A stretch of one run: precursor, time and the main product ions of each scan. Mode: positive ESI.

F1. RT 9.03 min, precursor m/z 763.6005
184.0720:11;279.1560:7;367.3347:9;369.3518:100;370.3538:14;381.3153:13;383.3301:7;391.2830:11;478.3849:12;661.5511:47;721.5521:6;721.6228:25;721.7527:7;763.6077:43

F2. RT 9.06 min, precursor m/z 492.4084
102.1276:100;163.1476:7;383.3269:79;383.3362:36

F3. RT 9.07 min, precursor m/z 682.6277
147.1161:4;161.1319:5;278.2808:4;279.2308:8;367.3346:54;368.3369:5;369.3509:72;370.3536:30;371.3578:22;383.3292:17;385.3451:10;647.4567:58;647.5707:100;647.6483:11

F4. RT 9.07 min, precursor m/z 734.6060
317.2083:8;367.3359:17;369.3503:30;370.3558:14;371.3585:6;647.4542:17;647.5681:36;682.5969:4;685.5508:100;734.6095:38

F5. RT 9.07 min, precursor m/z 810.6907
132.1380:13;184.0721:8;317.2096:4;367.3338:14;369.3502:33;370.3515:12;371.3560:8;647.4548:16;647.5699:24;682.6057:6;685.5480:100;734.6036:60

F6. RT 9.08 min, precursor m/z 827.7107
132.1378:3;184.0723:10;317.2090:4;367.3346:10;369.3508:26;370.3546:6;371.3608:4;549.4866:4;571.4646:4;573.4796:3;599.5034:5;647.4562:13;647.5671:21;685.5471:67;734.6075:41;809.7088:3;810.5917:22;810.6784:29;827.7040:100

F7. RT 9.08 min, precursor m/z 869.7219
184.0730:10;367.3360:5;369.3502:17;370.3568:5;549.4869:7;571.4694:8;599.4970:6;613.4759:5;647.4548:7;647.5680:12;685.5533:44;734.5652:5;734.6062:20;809.7040:5;810.5920:16;810.6776:17;827.7058:100;869.7128:58

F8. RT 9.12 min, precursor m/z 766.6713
88.1135:19;701.5473:7;724.6232:16;737.6172:44;766.6703:100

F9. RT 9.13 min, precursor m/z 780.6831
102.1283:12;724.6210:7;737.6152:26;766.6683:100;780.6841:32

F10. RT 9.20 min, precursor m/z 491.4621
147.1153:9;148.1191:4;149.1325:5;161.1326:11;162.1358:4;163.1439:5;175.1489:6;215.1793:6;243.2088:5;245.2170:4;257.2243:6;259.2421:6;261.2556:4;369.3494:100;371.3559:54;491.4605:29

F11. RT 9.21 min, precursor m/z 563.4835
135.1182:4;147.1162:4;161.1312:5;215.1778:3;259.2381:4;273.2548:3;369.3508:79;371.3575:32;371.3794:3;491.4580:24;540.4744:35;563.4800:100

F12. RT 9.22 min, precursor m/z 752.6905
88.1130:67;369.3498:100;370.3540:7;671.5718:14;706.6132:15;723.6345:93;752.6845:94

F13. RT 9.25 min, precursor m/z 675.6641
360.3521:37;640.6259:100;647.5747:6;675.6649:17

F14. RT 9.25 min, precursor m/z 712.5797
360.3520:22;369.3512:36;640.6274:100;712.5767:29

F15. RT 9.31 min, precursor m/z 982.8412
88.1126:7;601.5174:22;603.5321:7;613.4830:24;615.4998:20;623.4974:4;895.7369:50;905.7520:50;912.7571:23;940.7797:100;982.8390:90

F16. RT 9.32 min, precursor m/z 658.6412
367.3326:100;383.3277:78;640.6251:12

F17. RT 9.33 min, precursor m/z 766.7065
88.1130:84;102.1281:100;367.3345:57;369.3525:8;383.3292:47;437.3622:4;439.3728:10;463.3778:8;575.5006:6;640.6253:19;658.5512:5;736.6392:41

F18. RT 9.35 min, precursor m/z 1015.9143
369.3496:20;597.4835:4;599.4989:18;603.5304:47;605.5478:11;613.4796:6;615.4941:42;631.4891:16;633.5035:13;879.7392:10;881.7515:31;897.7513:27;914.7784:7;932.7869:100;1015.9142:88

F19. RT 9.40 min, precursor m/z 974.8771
261.2207:9;317.2477:4;339.2897:6;525.4645:5;597.4866:5;599.5025:77;601.5184:9;603.5331:51;863.7491:19;881.7573:100;916.7958:6

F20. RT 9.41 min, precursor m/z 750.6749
88.1138:15;317.2091:1;640.6257:1;685.5500:11;748.2678:1;750.6714:100

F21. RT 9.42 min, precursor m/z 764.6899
102.1290:22;750.6724:13;762.6041:3;762.6631:4;764.6871:100

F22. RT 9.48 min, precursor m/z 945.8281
721.6207:100;910.7887:7;945.8224:22

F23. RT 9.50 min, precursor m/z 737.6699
74.0969:5;277.2159:11;369.3511:100;663.5705:11;737.6638:25

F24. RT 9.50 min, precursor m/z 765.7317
102.1287:100;103.1317:18;369.3507:45;663.5674:9;736.6574:28;737.6572:24

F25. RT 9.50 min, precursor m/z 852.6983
369.3522:78;736.6553:5;737.6618:5;765.6933:100;778.6946:9;852.7062:84

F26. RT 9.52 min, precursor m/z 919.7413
277.2159:3;600.5073:2;601.5170:3;602.5201:7;603.5344:12;604.5363:2;606.5514:2;615.4981:21;628.5356:2;866.7661:2;884.7773:35;897.7535:14;914.7774:4;919.7366:100

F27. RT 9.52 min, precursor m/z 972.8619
602.5208:6;884.7751:27;919.7353:100;972.8552:30

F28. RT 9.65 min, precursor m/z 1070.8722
261.2214:8;295.2264:25;369.3506:40;599.5026:40;601.5168:30;603.5323:4;605.5486:45;663.5693:69;680.5955:7;865.7606:14;883.7731:100;918.8071:25;1070.8760:19

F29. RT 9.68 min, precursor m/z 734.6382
184.0723:6;321.2423:4;369.3505:22;425.3616:4;439.3778:15;453.3932:18;467.4080:8;537.4869:8;565.5174:29;726.6588:100;734.6378:26

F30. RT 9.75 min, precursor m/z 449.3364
59.0615:100;149.0217:22;165.0896:11;279.1530:6;391.2780:10;429.3615:12;436.3391:16;449.3322:12

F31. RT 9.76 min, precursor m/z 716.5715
367.3347:38;369.3499:100;647.5718:9;670.5575:12;700.6280:11;710.6361:27;716.5722:28

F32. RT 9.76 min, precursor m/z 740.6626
367.3352:17;369.3503:100;439.3776:7;467.4069:28;495.4370:7;523.4717:6;551.4988:13;579.5339:6;647.5723:6;663.5674:5;670.5587:14;700.6223:7;710.6400:17;716.5682:32;740.6707:63

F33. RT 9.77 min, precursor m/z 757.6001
367.3335:10;369.3493:100;439.3757:10;467.4062:48;495.4387:12;523.4698:11;551.4998:22;579.5334:9;663.5633:6;670.5561:16;700.6375:6;710.6359:17;716.5737:21;740.6695:89;757.6000:15

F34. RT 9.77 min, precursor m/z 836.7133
369.3503:19;517.4246:5;519.4407:23;521.4548:6;575.5033:7;599.5018:13;601.5162:5;740.6747:10;799.6717:5;816.7039:96;821.6635:100;836.7136:30

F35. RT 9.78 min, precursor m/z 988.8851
88.1128:8;369.3494:10;519.4381:4;599.5046:4;816.7036:29;821.6596:32;836.7092:12;860.7388:8;897.7410:100

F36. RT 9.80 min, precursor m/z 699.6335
59.0614:5;247.2417:4;277.2188:5;295.2248:16;323.2595:5;367.3352:100;369.3501:22;370.3529:8;397.3820:33;478.3854:28;691.5967:32

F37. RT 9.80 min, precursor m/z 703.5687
184.0729:9;295.2242:6;323.2571:7;367.3352:100;369.3493:34;370.3549:16;397.3797:35;478.3867:26;691.5945:34;699.4843:13;699.5640:11;699.6284:13;703.5661:52

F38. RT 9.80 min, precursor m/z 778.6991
88.1128:14;184.0732:13;255.0544:3;277.2158:3;295.2249:9;323.2548:3;367.3354:66;369.3516:26;370.3529:15;397.3819:21;478.3852:21;479.3094:3;479.4084:8;481.4209:4;491.3414:9;505.4270:10;507.3429:4;507.4308:3;577.5157:6;579.5307:3;601.5104:4;646.5887:3;691.5923:23;699.4776:3;699.5494:4;699.5714:3;699.6022:5;699.6323:9;703.5631:47;703.6525:3;743.6240:21;761.6341:9;778.6978:100

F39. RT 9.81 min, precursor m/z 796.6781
184.0726:7;295.2240:4;367.3348:36;369.3504:19;370.3571:7;397.3816:10;478.3877:11;479.4074:9;491.3404:7;505.4245:5;521.4625:6;577.5176:6;691.5889:17;699.4958:6;699.6355:8;703.5629:32;743.6199:21;761.6241:6;778.6968:100;796.6760:9

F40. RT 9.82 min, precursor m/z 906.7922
277.2155:7;577.5178:16;589.4855:8;591.4978:10;605.5481:16;615.4968:26;617.5113:41;813.6785:13;873.7584:17;890.7772:60;899.7598:100

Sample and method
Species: Homo sapiens
Material: plasma
Data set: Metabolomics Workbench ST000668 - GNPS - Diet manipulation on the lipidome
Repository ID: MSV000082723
